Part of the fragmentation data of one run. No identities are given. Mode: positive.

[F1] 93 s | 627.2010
# Product m/z,Relative intensity
120.0808,685
166.0903,587
240.0575,1223
295.1329,552
333.0786,1775
351.0861,8521
352.0910,1747
369.0943,2341
463.1188,531
498.1659,601
541.9993,901
622.0257,629
623.0289,1153
624.0336,10000
625.0369,1257
627.1922,1055

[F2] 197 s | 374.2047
# Product m/z,Relative intensity
110.0718,731
172.0872,1855
183.1450,312
198.0648,408
200.0829,573
216.0748,1298
243.0870,10000
244.0790,500
359.1384,424

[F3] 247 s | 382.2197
# Product m/z,Relative intensity
72.0825,1072
156.1391,4119
163.0436,388
183.1487,10000
184.1521,942
205.1275,447

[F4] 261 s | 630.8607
# Product m/z,Relative intensity
87.0424,1601
89.0600,6909
95.0505,2050
111.0431,2932
129.1008,2068
131.0688,2032
133.0857,10000
134.0887,2195
155.0685,3419
177.1122,5110
195.1228,2248
199.0949,2464
215.1393,2177
217.1012,2753
243.1313,1890
261.1313,1943
305.1568,3365
331.1700,1834
349.1819,4083
393.2136,4425
419.2202,1979
437.2399,5542
463.2545,1619
471.1970,1907
471.7063,1997
479.2458,1691
481.2548,1799
565.2798,2032

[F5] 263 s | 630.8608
# Product m/z,Relative intensity
89.0607,6646
111.0449,1562
113.0605,1522
131.0670,1263
133.0860,10000
137.0582,2079
155.0686,1997
177.1132,4089
195.1247,1644
199.0981,1658
239.1445,1576
305.1530,1399
319.0811,1141
333.0655,4824
349.1826,1060
393.2105,1997
437.2416,2283
481.2611,2378
525.2978,1576

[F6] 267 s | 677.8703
# Product m/z,Relative intensity
89.0612,1301
121.0644,232
133.0849,1954
134.0899,232
155.0724,238
175.0984,478
177.1111,899
199.0941,293
261.1320,500
265.1342,232
283.1730,243
287.1490,298
305.1534,1003
314.1397,284
336.1180,287
349.1860,891
393.2140,877
394.2147,251
437.2371,1088
481.2619,998
525.2809,558
569.3217,380
613.3460,249
674.3576,1985
674.8555,1839
675.3647,823
675.8536,325
677.8655,10000

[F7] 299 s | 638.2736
# Product m/z,Relative intensity
130.0486,1501
131.0450,878
162.0209,1205
177.0324,10000
178.0358,781
179.0477,5151
180.0484,776
231.0446,1236
233.0584,1497
283.1653,695
284.1750,572
285.1836,2915
286.1623,388
286.1888,817
288.0668,817
306.0753,2308
308.0893,5034
309.0907,618
317.1527,735
463.2253,746
517.2412,965
518.2407,490
592.2683,1859
593.2654,403
638.2763,1072

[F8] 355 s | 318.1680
# Product m/z,Relative intensity
135.0428,5127
136.0466,1237
143.0497,632
149.0603,862
165.0553,3315
171.0413,966
173.0603,1584
201.0537,10000
202.0591,1223
274.1435,4900
275.1515,535

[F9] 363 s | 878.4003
# Product m/z,Relative intensity
308.1257,10000
309.1288,1782
326.1359,1365

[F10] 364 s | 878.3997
# Product m/z,Relative intensity
308.1255,10000
309.1290,1849
326.1360,1241

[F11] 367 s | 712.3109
# Product m/z,Relative intensity
216.0750,1382
217.0799,315
308.1262,634
427.1737,10000
428.1765,2151
429.1792,358

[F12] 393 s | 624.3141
# Product m/z,Relative intensity
112.0755,1084
169.0647,615
197.0580,308
199.0753,499
227.0697,5078
228.0722,760
312.1588,10000
313.1617,1899
314.1659,314
477.9885,368
540.0048,944
558.0136,323
622.0287,9995

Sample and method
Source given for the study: food metagenome
Instrument: maXis
This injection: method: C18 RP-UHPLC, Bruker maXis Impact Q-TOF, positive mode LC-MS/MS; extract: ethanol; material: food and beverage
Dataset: Global Foodomics dataset 3500
Accession: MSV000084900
